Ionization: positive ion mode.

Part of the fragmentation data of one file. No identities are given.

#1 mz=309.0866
285.0753 : 100.00; 242.0571 : 13.65

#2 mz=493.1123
327.0639 : 100.00

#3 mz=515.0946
327.0637 : 100.00

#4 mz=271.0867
153.0180 : 100.00; 145.0286 : 19.53

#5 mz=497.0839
153.0178 : 100.00; 271.0598 : 80.71; 145.0287 : 19.34; 272.0633 : 6.59

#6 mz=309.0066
153.0178 : 100.00; 271.0598 : 80.71; 145.0287 : 19.34; 272.0633 : 6.59

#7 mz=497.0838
258.0522 : 100.00; 229.0495 : 19.34; 259.0553 : 3.89

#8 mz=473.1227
306.0519 : 100.00

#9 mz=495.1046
306.0519 : 100.00

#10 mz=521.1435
344.0673 : 100.00; 345.0712 : 7.23

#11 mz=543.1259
344.0670 : 100.00; 345.0709 : 6.88

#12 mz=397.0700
239.0851 : 100.00; 323.0691 : 37.60; 267.0792 : 36.21

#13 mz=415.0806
239.0844 : 100.00; 267.0794 : 71.63

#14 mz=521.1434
344.0674 : 100.00; 345.0707 : 6.34

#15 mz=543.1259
344.0674 : 100.00; 345.0707 : 8.41

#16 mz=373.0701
215.0855 : 100.00

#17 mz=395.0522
215.0855 : 100.00

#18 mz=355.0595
215.0854 : 100.00

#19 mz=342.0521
314.0573 : 100.00; 202.0778 : 85.79; 226.0777 : 49.39; 285.0544 : 43.12
230.0726 : 35.69; 258.0668 : 27.81; 342.0520 : 26.25; 257.0595 : 20.34
329.0805 : 15.92; 255.0803 : 15.64; 215.0853 : 12.79; 201.0696 : 11.50
313.0490 : 8.10; 203.0813 : 7.99; 283.0750 : 6.10; 299.0698 : 4.79
200.0621 : 2.75

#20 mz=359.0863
314.0573 : 100.00; 202.0778 : 85.79; 226.0777 : 49.39; 285.0544 : 43.12
230.0726 : 35.69; 258.0668 : 27.81; 342.0520 : 26.25; 257.0595 : 20.34
329.0805 : 15.92; 255.0803 : 15.64; 215.0853 : 12.79; 201.0696 : 11.50
313.0490 : 8.10; 203.0813 : 7.99; 283.0750 : 6.10; 299.0698 : 4.79
200.0621 : 2.75

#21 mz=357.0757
202.0778 : 100.00; 314.0573 : 93.07; 226.0777 : 57.57; 285.0544 : 50.29
230.0726 : 41.60; 258.0668 : 32.42; 342.0520 : 30.59; 257.0595 : 23.71
329.0805 : 18.55; 255.0803 : 18.23; 215.0853 : 14.90; 201.0696 : 13.40
313.0490 : 9.44; 203.0813 : 9.31; 283.0750 : 7.11; 299.0698 : 5.59
200.0621 : 3.20

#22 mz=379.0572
314.0573 : 100.00; 202.0778 : 85.79; 226.0777 : 49.39; 285.0544 : 43.12
230.0726 : 35.69; 258.0668 : 27.81; 342.0520 : 26.25; 257.0595 : 20.34
329.0805 : 15.92; 255.0803 : 15.64; 215.0853 : 12.79; 201.0696 : 11.50
313.0490 : 8.10; 203.0813 : 7.99; 283.0750 : 6.10; 299.0698 : 4.79
200.0621 : 2.75

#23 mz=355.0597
314.0572 : 100.00; 202.0777 : 86.23; 226.0778 : 49.27; 285.0544 : 43.09
230.0725 : 31.88; 258.0667 : 27.69; 342.0521 : 26.03; 257.0595 : 20.12
329.0805 : 15.70; 255.0802 : 15.33; 215.0853 : 13.15; 201.0695 : 11.12
203.0814 : 7.78; 313.0490 : 6.85; 283.0749 : 6.09; 299.0698 : 4.38
231.0771 : 3.11; 200.0621 : 2.06

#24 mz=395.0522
314.0573 : 100.00; 202.0778 : 85.79; 226.0777 : 49.39; 285.0544 : 43.12
230.0726 : 35.69; 258.0668 : 27.81; 342.0520 : 26.25; 257.0595 : 20.34
329.0805 : 15.92; 255.0803 : 15.64; 215.0853 : 12.79; 201.0696 : 11.50
313.0490 : 8.10; 203.0813 : 7.99; 283.0750 : 6.10; 299.0698 : 4.79
200.0621 : 2.75

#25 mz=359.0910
315.0649 : 100.00; 344.0676 : 29.42; 288.0776 : 6.63; 231.0802 : 5.28
345.0708 : 2.78

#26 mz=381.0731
315.0651 : 100.00; 344.0676 : 29.44; 288.0775 : 6.17; 231.0803 : 4.10
345.0714 : 2.29

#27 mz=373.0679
318.0518 : 100.00; 289.0492 : 83.79; 321.0392 : 16.82

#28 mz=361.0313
173.0235 : 100.00

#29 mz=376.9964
173.0235 : 100.00

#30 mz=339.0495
173.0235 : 100.00
